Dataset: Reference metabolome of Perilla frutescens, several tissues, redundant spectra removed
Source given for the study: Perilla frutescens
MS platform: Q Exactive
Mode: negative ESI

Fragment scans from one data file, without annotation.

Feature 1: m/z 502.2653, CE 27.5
{"moz": [61.9883],
 "rel_int": [1.00]}

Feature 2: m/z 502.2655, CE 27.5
{"moz": [61.9883,277.2170],
 "rel_int": [1.00,0.06]}

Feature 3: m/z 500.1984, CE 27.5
{"moz": [61.9883],
 "rel_int": [1.00]}

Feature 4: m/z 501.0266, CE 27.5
{"moz": [59.0138,157.0358,174.9926,201.0256,217.0031,218.0071,359.0147,360.0162],
 "rel_int": [0.78,0.04,0.24,0.31,1.00,0.03,0.59,0.07]}

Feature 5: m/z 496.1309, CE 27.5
{"moz": [61.9883,137.0244],
 "rel_int": [1.00,0.04]}

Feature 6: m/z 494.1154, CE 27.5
{"moz": [61.9883,137.0244],
 "rel_int": [1.00,0.03]}

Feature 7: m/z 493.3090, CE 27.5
{"moz": [59.0139,61.9882,135.0449,161.0245,208.1786,279.2272],
 "rel_int": [0.39,1.00,0.43,0.60,0.41,0.40]}

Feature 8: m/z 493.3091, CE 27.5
{"moz": [123.0666,161.0240,279.2257,287.2231,393.4347],
 "rel_int": [0.65,1.00,0.78,0.56,0.63]}

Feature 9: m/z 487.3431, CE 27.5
{"moz": [59.0137,88.9879,137.0236,161.0246,391.3022,393.3168,425.3446,437.3070,438.3077,439.3194,456.3203,457.3229,469.3322,470.3363,487.3407],
 "rel_int": [0.01,0.01,0.01,0.02,0.02,0.03,0.01,0.07,0.01,0.03,0.01,0.13,0.30,0.05,1.00]}

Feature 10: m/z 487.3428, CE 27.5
{"moz": [487.3427],
 "rel_int": [1.00]}

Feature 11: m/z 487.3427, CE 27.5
{"moz": [487.3424],
 "rel_int": [1.00]}

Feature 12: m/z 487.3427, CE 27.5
{"moz": [69.4796,487.3428],
 "rel_int": [0.02,1.00]}

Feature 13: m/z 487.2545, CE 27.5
{"moz": [59.0138,71.0138,72.9932,73.0295,83.0139,85.0296,89.0245,101.0244,113.0244,133.0294,135.0454,161.0244,179.0350,265.1810,445.2435,469.2448,487.2528],
 "rel_int": [1.00,0.19,0.03,0.19,0.06,0.08,0.05,0.16,0.08,0.05,0.07,0.16,0.04,0.11,0.05,0.05,0.75]}

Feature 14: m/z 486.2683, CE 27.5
{"moz": [88.0404,163.1131,337.2173,338.2204,486.2692],
 "rel_int": [0.54,0.03,1.00,0.12,0.12]}

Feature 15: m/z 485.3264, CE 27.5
{"moz": [61.9883,63.9412,200.0300,241.1827,248.0802,293.0314,305.9081,437.3069,455.3163,485.3275],
 "rel_int": [0.02,0.01,0.01,0.01,0.02,0.01,0.01,0.03,0.08,1.00]}

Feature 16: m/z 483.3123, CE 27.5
{"moz": [78.9591,152.9958,171.0063,245.0427,246.0468,247.0477,253.2171,255.2329,256.2364],
 "rel_int": [0.14,0.20,0.03,0.07,0.05,0.07,0.04,1.00,0.09]}

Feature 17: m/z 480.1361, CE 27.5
{"moz": [61.9883,164.0717],
 "rel_int": [1.00,0.06]}

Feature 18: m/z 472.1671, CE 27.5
{"moz": [61.9883,116.9287,135.0453,179.0350],
 "rel_int": [1.00,0.09,0.38,0.47]}

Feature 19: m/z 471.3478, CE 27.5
{"moz": [70.3117,178.9306,370.9985,471.3478],
 "rel_int": [0.01,0.01,0.01,1.00]}

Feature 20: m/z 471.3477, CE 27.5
{"moz": [407.3313,471.3479],
 "rel_int": [0.01,1.00]}

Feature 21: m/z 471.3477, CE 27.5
{"moz": [98.2061,471.3477],
 "rel_int": [0.01,1.00]}

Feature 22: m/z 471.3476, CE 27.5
{"moz": [423.3254,471.3478],
 "rel_int": [0.01,1.00]}

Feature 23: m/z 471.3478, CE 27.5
{"moz": [70.2322,471.3478],
 "rel_int": [0.01,1.00]}

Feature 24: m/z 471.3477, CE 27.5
{"moz": [69.6159,471.3477],
 "rel_int": [0.01,1.00]}

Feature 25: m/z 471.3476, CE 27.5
{"moz": [407.3325,471.3480],
 "rel_int": [0.01,1.00]}

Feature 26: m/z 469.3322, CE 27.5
{"moz": [469.3321],
 "rel_int": [1.00]}

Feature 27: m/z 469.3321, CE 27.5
{"moz": [69.3417,469.3319],
 "rel_int": [0.02,1.00]}

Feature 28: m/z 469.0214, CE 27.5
{"moz": [126.9051,137.0243,139.0402,433.1343],
 "rel_int": [1.00,0.04,0.13,0.04]}

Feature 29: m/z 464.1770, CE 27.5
{"moz": [59.0138,61.9883],
 "rel_int": [0.04,1.00]}

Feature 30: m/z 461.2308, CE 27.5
{"moz": [59.0138,78.9590,110.9853,167.0115,185.0218,223.1701,235.1703,275.2013,276.2049,285.0403,293.2123,294.2151,461.2304],
 "rel_int": [0.05,0.11,0.09,0.04,0.10,0.04,0.23,0.28,0.03,0.15,1.00,0.10,0.15]}

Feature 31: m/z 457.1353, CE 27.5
{"moz": [59.0138,71.0139,73.0295,81.0347,83.0502,85.0295,95.0503,97.0659,101.0246,108.0217,109.0296,109.0657,115.0765,123.0450,135.0815,152.0115,153.0195,159.0663,177.0921,183.0664,221.0820,457.1298],
 "rel_int": [0.21,0.07,0.05,0.05,0.07,0.08,0.16,0.23,0.05,0.50,0.30,0.06,0.03,0.04,0.04,0.71,0.22,0.12,0.27,0.04,0.08,1.00]}

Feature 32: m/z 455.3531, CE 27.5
{"moz": [70.8796,153.0919,455.3528],
 "rel_int": [0.01,0.01,1.00]}

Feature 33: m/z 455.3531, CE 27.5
{"moz": [70.3285,455.3529],
 "rel_int": [0.01,1.00]}

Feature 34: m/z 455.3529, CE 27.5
{"moz": [69.3600,407.3310,455.3529],
 "rel_int": [0.03,0.01,1.00]}

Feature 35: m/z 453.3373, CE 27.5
{"moz": [407.3324,453.3373],
 "rel_int": [0.01,1.00]}

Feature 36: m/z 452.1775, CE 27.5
{"moz": [59.0138,61.9883,109.0294,133.0296,135.0455,146.0377,159.0450,161.0244,225.0558,267.0661,268.0737,291.0877,311.0555,312.0633],
 "rel_int": [0.26,1.00,0.04,0.04,0.03,0.05,0.06,0.14,0.05,0.15,0.06,0.03,0.08,0.04]}

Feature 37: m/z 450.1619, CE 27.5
{"moz": [59.0138,61.9883,135.0452,265.0503,309.0398,311.0562],
 "rel_int": [0.10,1.00,0.07,0.05,0.04,0.03]}

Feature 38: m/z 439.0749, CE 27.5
{"moz": [78.9591,96.9602,96.9697],
 "rel_int": [0.23,1.00,0.47]}

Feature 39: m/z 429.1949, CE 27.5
{"moz": [99.9259,100.9336,115.9208,116.9209,116.9287,172.9547,429.1947],
 "rel_int": [0.05,0.04,1.00,0.06,0.06,0.05,0.04]}

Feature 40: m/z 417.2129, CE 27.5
{"moz": [59.0138],
 "rel_int": [1.00]}

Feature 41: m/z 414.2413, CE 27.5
{"moz": [78.9591,110.9853,414.2415],
 "rel_int": [1.00,0.71,0.55]}

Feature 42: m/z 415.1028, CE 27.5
{"moz": [61.9883],
 "rel_int": [1.00]}

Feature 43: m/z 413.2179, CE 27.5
{"moz": [59.0138],
 "rel_int": [1.00]}

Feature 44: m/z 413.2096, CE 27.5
{"moz": [152.9959,277.2171,278.2202,413.2090],
 "rel_int": [0.12,1.00,0.12,0.05]}

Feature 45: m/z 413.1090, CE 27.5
{"moz": [59.0138,61.9883,71.0138,73.0295,85.0296,93.0347,95.0138,101.0244,108.0218,109.0296,113.0245,117.0348,117.0558,137.0244,145.0295,152.0115,153.0194,154.0228,217.1445,315.0720,316.0757,413.1058],
 "rel_int": [0.12,0.04,0.06,0.04,0.07,0.07,0.04,0.04,0.68,0.60,0.07,0.06,0.11,0.09,0.21,0.62,1.00,0.05,0.05,0.51,0.06,0.56]}

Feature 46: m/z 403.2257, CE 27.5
{"moz": [59.0137,61.9884,65.9477,78.9591,133.0295,161.0248,197.7821,215.0429,259.0426,269.0434,270.2810,306.1505,375.8552,393.8026],
 "rel_int": [0.26,1.00,0.15,0.20,0.20,0.22,0.17,0.17,0.19,0.19,0.19,0.20,0.21,0.19]}

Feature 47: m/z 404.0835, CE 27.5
{"moz": [61.9883,135.0454,179.0348],
 "rel_int": [1.00,0.07,0.13]}

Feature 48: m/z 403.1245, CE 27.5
{"moz": [59.0138,61.9883,71.0138,73.0294,85.0295,89.0245,93.0346,101.0244,113.0244,119.0349,121.0507,137.0245,138.0279,161.0246,161.0974,179.0351,223.0978,239.0560,341.0867,403.1228],
 "rel_int": [0.46,0.18,0.22,0.03,0.06,0.18,0.37,0.13,0.07,0.05,0.04,1.00,0.05,0.08,0.05,0.12,0.09,0.05,0.04,0.65]}

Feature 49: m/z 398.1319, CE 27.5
{"moz": [99.9259,100.9259,115.9210,116.9286,118.8998,119.8998,134.8949,135.9026,150.8899,362.1549,363.1597,398.1321],
 "rel_int": [0.77,0.04,0.14,0.14,1.00,0.06,0.08,0.23,0.07,0.18,0.03,0.64]}

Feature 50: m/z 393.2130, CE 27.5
{"moz": [59.0138],
 "rel_int": [1.00]}

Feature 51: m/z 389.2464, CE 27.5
{"moz": [52.2351,57.1347,59.0138,62.8543,69.5085,99.7780,112.3645,135.7851,150.4769,162.0148,342.1020],
 "rel_int": [0.13,0.11,0.13,0.13,1.00,0.12,0.13,0.15,0.13,0.13,0.16]}

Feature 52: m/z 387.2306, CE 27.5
{"moz": [57.1900,70.8475,70.8511,73.1365,79.1223,84.5285,87.3897,102.0272,116.5290,362.9551,385.1920],
 "rel_int": [0.42,1.00,0.86,0.41,0.38,0.50,0.42,0.49,0.40,0.53,0.47]}

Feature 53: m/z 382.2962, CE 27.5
{"moz": [59.0138],
 "rel_int": [1.00]}

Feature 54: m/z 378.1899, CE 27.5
{"moz": [61.9883,378.1902],
 "rel_int": [1.00,0.05]}

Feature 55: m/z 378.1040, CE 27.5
{"moz": [61.9883],
 "rel_int": [1.00]}

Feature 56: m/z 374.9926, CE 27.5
{"moz": [59.0138,174.9924,217.0030,218.0062,374.9922],
 "rel_int": [0.67,0.24,1.00,0.04,0.05]}

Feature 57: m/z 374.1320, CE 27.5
{"moz": [61.9883,80.9652,99.9259,100.9259,114.1065,115.9209,116.9218,116.9287,118.8997,119.8997,134.8948,135.9027,141.9362,150.8900,338.1565,339.1582,374.1318],
 "rel_int": [0.04,0.04,0.88,0.05,0.03,0.16,0.03,0.17,0.62,0.03,0.09,0.30,0.03,0.04,0.20,0.04,1.00]}

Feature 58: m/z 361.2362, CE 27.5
{"moz": [59.0138,279.2328,280.2365,361.2358],
 "rel_int": [0.19,1.00,0.13,0.20]}

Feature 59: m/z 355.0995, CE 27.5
{"moz": [59.0139,61.9883,71.0138,237.0556,265.0503,267.0663,283.0604,293.0451,311.0564],
 "rel_int": [0.07,1.00,0.03,0.03,0.04,0.11,0.03,0.04,0.28]}

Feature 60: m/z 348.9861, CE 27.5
{"moz": [61.9883,206.9744,207.9753],
 "rel_int": [1.00,0.77,0.07]}

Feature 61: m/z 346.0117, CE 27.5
{"moz": [59.0138,61.9883,204.0000,205.0013],
 "rel_int": [0.04,1.00,0.41,0.04]}

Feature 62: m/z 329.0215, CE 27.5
{"moz": [59.0138,117.0045,159.0149,160.0161,168.9993,170.9785,187.0098,188.0109,201.0254,274.9940],
 "rel_int": [0.45,0.14,0.69,0.05,0.04,0.18,1.00,0.11,0.15,0.10]}

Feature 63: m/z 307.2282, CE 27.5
{"moz": [307.2279],
 "rel_int": [1.00]}
